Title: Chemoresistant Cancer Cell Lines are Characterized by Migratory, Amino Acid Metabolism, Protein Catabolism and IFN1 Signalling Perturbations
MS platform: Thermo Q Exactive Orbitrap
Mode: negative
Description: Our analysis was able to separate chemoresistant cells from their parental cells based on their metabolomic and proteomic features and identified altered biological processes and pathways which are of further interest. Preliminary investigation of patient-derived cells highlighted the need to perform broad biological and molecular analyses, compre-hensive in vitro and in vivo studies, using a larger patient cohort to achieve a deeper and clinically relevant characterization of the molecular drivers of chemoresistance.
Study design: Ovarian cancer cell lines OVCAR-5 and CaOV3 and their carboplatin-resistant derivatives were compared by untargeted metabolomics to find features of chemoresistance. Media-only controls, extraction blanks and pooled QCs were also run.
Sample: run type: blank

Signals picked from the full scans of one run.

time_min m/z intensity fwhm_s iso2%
27.79 230.7658 5.0e5 12 -
27.79 237.8566 1.5e5 20 -
27.79 492.5940 1.3e5 8 -
27.80 470.6314 3.4e5 27 -
27.80 401.6628 3.2e5 26 -
27.80 298.1894 1.2e5 21 -
27.80 394.7219 1.2e5 32 -
27.80 678.5567 1.1e5 8 -
27.80 110.0246 1.0e5 12 -
27.82 310.7326 5.7e5 33 -
27.82 316.7259 3.9e5 30 -
27.82 757.4289 1.5e5 8 -
27.82 549.2273 1.4e5 12 -
27.83 476.6255 5.4e5 31 -
27.83 549.2696 3.9e5 12 58
27.83 403.6608 3.4e5 24 -
27.83 478.6237 1.6e5 32 -
27.83 551.2258 1.6e5 14 -
27.85 775.4367 2.1e5 6 -
27.85 479.6591 1.7e5 36 -
27.85 531.2592 1.2e5 12 -
27.86 323.1029 1.5e5 28 -
27.86 592.3457 1.2e5 9 -
27.88 214.7975 4.4e5 16 -
27.88 212.7997 2.7e5 16 -
27.88 176.9016 1.3e5 48 -
27.88 159.8865 1.1e5 13 -
27.89 216.7948 2.2e5 13 -
27.91 100.9853 6.1e5 54 -
27.91 203.8140 1.7e5 6 -
27.91 205.7947 1.4e5 9 -
27.92 472.6296 8.1e5 33 -
27.92 206.0462 1.3e5 28 -
27.94 386.6975 1.7e5 31 -
27.94 170.0277 1.3e5 5 -
27.95 205.7997 1.6e5 11 -
27.95 481.6567 1.3e5 15 -
27.98 474.6274 8.0e5 31 -
28.00 390.7258 4.5e5 43 -
28.00 392.7242 3.8e5 41 -
28.00 282.8317 1.1e5 33 -
28.00 204.8978 1.0e5 8 -
28.02 388.7279 2.6e5 30 -
28.02 202.8996 1.5e5 20 -
28.03 389.6907 3.6e5 33 -
28.03 187.8384 1.5e5 11 -
28.03 185.8403 1.5e5 11 -
28.03 205.8575 1.2e5 10 -
28.05 187.8887 1.3e5 6 -
28.06 388.6948 1.4e5 9 -
28.08 205.8660 2.6e5 7 -
28.08 185.8995 1.9e5 5 -
28.11 139.0067 2.8e5 31 -
28.11 98.9302 1.1e5 15 -
28.12 363.7326 5.1e5 29 -
28.12 189.8368 1.2e5 21 -
28.12 176.0712 1.0e5 31 -
28.14 292.0105 2.2e5 87 -
28.14 292.8008 1.4e5 7 -
28.17 369.7273 2.0e5 25 -
28.17 187.8320 1.8e5 10 -
28.17 205.7947 1.4e5 5 -
28.17 292.7329 1.2e5 7 -
28.17 463.6286 1.1e5 8 -
28.17 192.0025 1.1e5 10 -
28.17 284.8297 1.0e5 22 -
28.18 367.7291 5.3e5 39 -
28.18 170.9966 1.8e5 27 -
28.20 205.8162 2.4e5 18 -
28.20 203.8187 2.0e5 6 -
28.20 174.9249 1.9e5 39 -
28.20 299.7633 1.5e5 42 -
28.20 105.9320 1.3e5 14 -
28.20 406.7000 1.2e5 19 -
28.26 465.6275 1.5e5 32 -
28.26 178.8578 1.2e5 19 -
28.26 262.8481 1.1e5 32 -
28.28 185.8401 2.8e5 5 -
28.28 185.9002 2.8e5 5 -
28.28 187.8383 2.6e5 6 -
28.28 205.8689 2.3e5 5 -
28.28 245.9860 2.1e5 73 -
28.29 203.8595 1.1e5 5 -
28.29 207.8497 1.0e5 9 -
28.32 171.8713 4.5e5 88 -
28.32 185.8959 3.8e5 4 -
28.32 187.8944 3.4e5 4 -
28.32 205.8646 2.6e5 6 -
28.32 203.8660 2.2e5 14 -
28.32 96.9458 1.3e5 15 -
28.34 139.9173 2.7e5 18 -
28.34 258.0513 1.6e5 17 -
28.34 186.8579 1.1e5 7 -
28.35 205.8057 1.7e5 31 -
28.37 190.0043 2.3e5 42 -
28.37 215.8610 2.2e5 58 -
28.37 93.0343 1.7e5 16 -
28.38 187.8430 1.9e5 16 -
28.38 178.8718 1.0e5 9 -
28.40 98.9369 1.3e5 25 -
28.43 104.9516 2.4e5 55 -
28.43 237.8565 1.3e5 49 -
28.43 186.8805 1.1e5 15 -
28.44 169.8731 4.7e5 122 -
28.46 187.8889 2.7e5 28 -
28.46 449.8764 1.1e5 13 -
28.49 187.8380 3.1e5 9 -
28.49 185.8393 3.0e5 18 -
28.49 205.7978 2.2e5 9 -
28.49 203.8020 1.9e5 12 -
28.49 185.9007 1.8e5 15 -
28.49 187.8992 1.7e5 15 -
28.49 189.8369 1.5e5 27 -
28.49 203.8597 1.5e5 16 -
28.49 203.8705 1.2e5 14 -
28.49 451.8749 1.2e5 53 -
28.49 96.9244 1.1e5 7 -
28.49 303.7648 1.0e5 5 -
28.50 150.0016 2.2e5 10 -
28.50 192.0025 1.0e5 7 -
28.52 227.1658 1.2e5 18 -
28.54 213.8630 2.5e5 78 -
28.54 186.8810 1.5e5 58 -
28.54 106.9499 1.3e5 25 -
28.57 548.5007 1.0e5 14 -
28.60 202.1526 1.5e5 53 -
28.61 510.5603 1.3e5 18 -
28.63 225.1490 1.3e5 47 -
28.64 121.9306 8.8e5 95 -
28.64 123.9287 5.4e5 100 -
28.64 205.8577 1.6e5 16 -
28.64 279.8342 1.1e5 11 -
28.66 290.0125 4.7e5 98 -
28.67 97.9495 2.0e5 21 -
28.67 137.0353 1.6e5 16 -
28.67 504.5644 1.5e5 49 -
28.69 342.7265 2.7e5 19 -
28.69 371.9425 1.8e5 83 -
28.70 170.8630 3.2e5 91 -
28.70 269.7966 2.3e5 34 -
28.70 335.7691 1.7e5 40 -
28.70 105.9319 1.3e5 5 -
28.72 95.9514 3.4e5 55 -
28.72 129.0918 1.1e5 19 -
28.73 324.7161 1.5e5 40 -
28.75 353.1995 1.2e5 14 -
28.75 141.8944 1.0e5 24 -
28.76 203.8664 2.0e5 5 -
28.76 184.8839 1.9e5 50 -
28.76 113.9173 1.0e5 11 -
28.78 369.9442 1.9e5 91 -
28.79 265.8001 3.2e5 37 -
28.79 544.5040 2.7e5 59 -
28.79 402.7038 1.7e5 30 -
28.79 186.8579 1.6e5 76 -
28.81 338.7303 8.5e5 91 -
28.81 508.5612 2.2e5 61 -
28.81 552.5517 2.0e5 17 -
28.81 262.7943 1.8e5 25 -
28.81 262.8481 1.2e5 26 -
28.83 546.5021 2.4e5 36 -
28.83 187.8330 2.0e5 12 -
28.83 98.9388 1.4e5 19 -
28.83 690.4076 1.3e5 25 -
28.84 235.8583 1.6e5 22 -
28.86 285.7643 6.6e5 86 -
28.86 404.6480 3.2e5 78 -
28.86 146.0537 1.2e5 38 -
28.86 339.7659 1.2e5 7 -
28.86 462.5741 1.1e5 13 -
28.87 267.7983 3.8e5 70 -
28.87 506.5628 2.4e5 62 -
28.87 205.8057 2.3e5 22 -
28.87 187.8432 2.3e5 24 -
28.87 279.8347 1.5e5 10 -
28.89 322.7180 3.4e5 69 -
28.89 190.8678 2.4e5 32 -
28.89 542.5058 2.2e5 41 -
28.89 173.8693 1.4e5 66 -
28.90 186.8715 8.9e5 131 -
28.90 400.6517 7.3e5 87 -
28.90 402.6498 6.8e5 77 -
28.90 185.8453 2.5e5 48 -
28.90 203.8082 1.7e5 22 -
28.90 105.9319 1.6e5 26 -
28.90 202.8501 1.5e5 19 -
28.90 96.9440 1.1e5 33 -
28.90 463.6292 1.0e5 6 -
28.92 185.8504 5.0e5 70 -
28.92 185.8954 3.4e5 19 -
28.92 187.8940 3.1e5 17 -
28.92 184.8599 2.1e5 35 -
28.92 188.8628 1.9e5 80 -
28.92 280.7803 1.3e5 13 -
28.92 548.5542 1.2e5 20 -
28.92 106.9390 1.2e5 23 -
28.93 150.9206 2.6e5 110 -
28.93 175.8598 2.0e5 31 -
28.93 775.4373 1.3e5 16 -
28.93 299.7634 1.2e5 31 -
